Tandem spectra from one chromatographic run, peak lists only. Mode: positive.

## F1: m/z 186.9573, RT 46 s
strong | 163.941	163.965	186.954	154.035	168.015	123.081	181.952	110.012	115.040	145.927

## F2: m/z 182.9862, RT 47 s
strong | 141.960	159.972	161.973	177.984	85.102	104.998	143.931	164.946	178.998	110.102

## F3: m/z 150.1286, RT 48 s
strong | 150.128
weak | 135.105	132.002	130.027	129.024	132.064	80.989	88.014	103.039	140.027

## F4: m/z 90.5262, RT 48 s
strong | 79.017	79.520	88.022

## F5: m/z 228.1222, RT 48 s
strong | 228.119	207.136	107.088	186.984	186.925	186.954	97.060	147.948	176.060	101.949

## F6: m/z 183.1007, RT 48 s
strong | 183.097	97.968	141.961	159.969	143.049	117.978	93.072	125.994	137.099	155.977

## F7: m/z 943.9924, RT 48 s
strong | 944.002	552.946	374.983	703.753	941.504	642.151	449.525	690.385	504.917	940.979

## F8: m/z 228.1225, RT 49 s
strong | 228.119	186.954	181.953	186.990	179.133	175.165	177.011	183.117	128.969	99.078

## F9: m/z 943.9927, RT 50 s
strong | 943.988	940.966	381.839	802.986	233.011	674.068	620.499	710.712	251.122	368.147

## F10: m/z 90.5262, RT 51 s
strong | 88.024	79.020	79.520	88.525	90.525
weak | 79.378	86.525

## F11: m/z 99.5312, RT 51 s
strong | 97.026	97.012	87.999	88.024

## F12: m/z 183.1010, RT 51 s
strong | 183.098	159.967	97.967	141.959	133.902	123.083	143.060	147.080	162.002	177.950

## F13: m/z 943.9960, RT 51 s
strong | 943.991	228.120	799.538	794.364	506.980	229.130	370.005	364.034	313.124	557.979

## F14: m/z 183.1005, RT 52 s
strong | 183.098	141.959	159.970	97.970	165.076	127.976	167.090	162.010	93.074	161.967

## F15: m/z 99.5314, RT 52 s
strong | 88.027	87.018	97.030	79.015	87.001	90.012

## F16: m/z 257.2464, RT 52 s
strong | 171.109	215.119	149.134	125.040	233.990	152.001	219.208	153.093	157.100	153.021

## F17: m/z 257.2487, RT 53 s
strong | 257.246	245.087	225.167	234.133	117.094	210.105	215.969	225.131	205.138	172.055

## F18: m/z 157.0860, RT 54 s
strong | 157.084	115.953	135.946	146.030	86.975	106.993	111.039	137.027	139.016	97.989

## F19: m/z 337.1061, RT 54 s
strong | 337.104	254.987	262.136	286.954	301.061	251.144	254.003	244.085	141.094	335.155

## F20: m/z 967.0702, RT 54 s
strong | 922.017	923.015	790.985	568.056	692.949	228.119	463.892	480.973	484.940	817.351

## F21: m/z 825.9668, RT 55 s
strong | 825.966	634.738	266.986	822.275	386.931	469.921	212.915	335.117	504.983	450.107

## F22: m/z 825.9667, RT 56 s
strong | 825.969	288.183	693.929	358.892	361.169	357.903	624.869	247.884	450.945	471.898

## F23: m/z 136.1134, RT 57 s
strong | 136.111	117.957	98.961
weak | 131.931

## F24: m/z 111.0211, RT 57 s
strong | 88.023	77.999	91.025	87.004	96.009	97.887	99.935

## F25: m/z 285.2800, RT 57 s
strong | 285.277	263.123	95.086	157.080	243.086	130.159	160.968	252.018	228.121	243.234

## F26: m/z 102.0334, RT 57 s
strong | 88.023	79.019	97.028	90.079	100.034	88.076	84.955	91.078	99.929	91.021

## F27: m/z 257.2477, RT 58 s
strong | 257.246	89.057	102.061	231.961	170.087	188.023	109.068	124.122	197.053	228.055

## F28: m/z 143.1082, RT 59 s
strong | 125.097	143.107	102.013	125.984	131.005	116.993	83.092	97.102	131.842	97.969

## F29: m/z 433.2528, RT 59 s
strong | 228.121	319.086	197.053	203.068	159.070	411.160	233.072	369.362	384.289	396.384

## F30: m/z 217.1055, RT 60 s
strong | 217.103	181.085	113.025	139.080	193.009	125.096	171.005	206.083	200.132	157.086

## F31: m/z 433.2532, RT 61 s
strong | 229.127	228.120	228.173	137.022	211.110	221.086	363.082	98.054	234.088	329.060

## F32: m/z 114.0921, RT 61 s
strong | 114.093	93.980	86.055	93.011

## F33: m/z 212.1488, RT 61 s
strong | 176.007	164.043	173.961	125.100	191.001	195.060	150.069	194.164	170.059	105.034

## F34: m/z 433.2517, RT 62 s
strong | 228.120	229.127	235.066	265.155	361.665	132.098	230.134	385.160	210.113	188.070

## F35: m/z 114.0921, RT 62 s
strong | 114.093	95.050

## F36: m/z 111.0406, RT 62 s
strong | 88.025	79.015	100.013	97.032	87.005	90.006	97.012	111.043	83.051	99.008

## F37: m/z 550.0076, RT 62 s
strong | 510.018	115.955	497.987	528.496	527.988	151.986	337.149	527.490	263.059	157.088

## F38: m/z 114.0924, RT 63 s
strong | 114.092	95.052	100.033	108.015	96.997

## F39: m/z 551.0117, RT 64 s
strong | 526.997	337.097	538.483	400.902	537.010	471.977	454.879	527.986	272.990	268.060

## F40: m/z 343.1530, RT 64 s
strong | 163.074	183.102	181.085	305.250	221.032	184.098	315.159	199.069	95.085	217.109

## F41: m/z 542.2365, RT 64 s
strong | 498.482	228.119	337.099	379.083	213.107	509.996	510.500	305.967	383.030	382.255

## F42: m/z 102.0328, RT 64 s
strong | 88.023	97.028	79.017	84.959	100.033

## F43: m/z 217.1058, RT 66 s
strong | 217.105	173.117	182.086	194.996	187.045	93.072	200.112	199.097	96.999	83.083

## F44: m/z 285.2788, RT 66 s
strong | 228.121	245.156	103.079	155.084	197.047	244.057	261.241	177.168	249.217	210.113

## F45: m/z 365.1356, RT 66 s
strong | 365.135	363.248	213.162	315.880	213.046	363.218	263.130	151.129	167.095	179.051

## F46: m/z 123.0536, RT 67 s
strong | 123.053	102.033	91.029	111.039	88.024	105.000	104.039

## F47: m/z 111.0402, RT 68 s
strong | 79.018	87.002	97.028	82.020	100.033	109.028

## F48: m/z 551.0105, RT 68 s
strong | 528.008	526.989	110.005	531.494	240.949	393.469	432.950	519.002	537.503	548.844

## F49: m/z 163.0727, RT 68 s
strong | 152.067	160.025	145.950	129.975	117.051	109.101	117.979	117.994	160.075	144.973

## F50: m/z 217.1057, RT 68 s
strong | 217.102	144.043	153.023	130.959	137.132	178.997	194.050	199.061	207.018	157.994

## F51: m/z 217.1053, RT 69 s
strong | 129.982	185.071	166.068	198.951	97.065	125.996	180.909	137.024	201.079	200.969

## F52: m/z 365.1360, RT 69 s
strong | 365.135	302.108	306.914	281.145	341.240	167.067	139.024	238.057	347.125	137.024

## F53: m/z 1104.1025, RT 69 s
strong | 183.099	696.763	181.083	1039.921	185.104	943.999	177.011	184.099	958.002	1021.937

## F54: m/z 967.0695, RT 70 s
strong | 922.009	923.013	502.349	677.773	458.869	962.992	562.921	454.811	680.008	341.931

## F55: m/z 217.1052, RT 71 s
strong | 217.104	182.094	175.063	127.073	204.048	99.044	169.971	199.949	121.005	208.042

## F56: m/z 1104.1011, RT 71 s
strong | 183.100	184.101	479.931	383.958	944.002	616.890	655.972	1060.969	966.782	543.895

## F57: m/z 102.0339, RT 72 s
strong | 79.018	88.023	97.027	91.025	100.035	84.964	99.002
weak | 80.980

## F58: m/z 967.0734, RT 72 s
strong | 922.009	923.020	923.000	678.977	733.499	336.389	922.107	181.078	625.929	251.125

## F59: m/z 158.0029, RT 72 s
strong | 96.959	113.095	156.007	95.980	122.021	124.978	128.949	137.024	140.959	113.965

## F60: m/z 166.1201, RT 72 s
strong | 148.113	130.965	148.021	145.055	102.966	146.056	166.119	162.015	125.983	147.989

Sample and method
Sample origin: Homo sapiens
Instrument: maXis
Study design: Molecular traces left on hands and phones were sampled from volunteers, repeated 4 months after a first collection. The study asks how stable personal skin and lifestyle chemistry is on hands and phones over time.
Sample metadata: method: maXis Impact, ESI positive; time: 4 months after first collection (Time2); material: phone surface swab; extract: ethanol-water (1:1)
Data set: Trace detection 10 volunteers 4 months later Time2
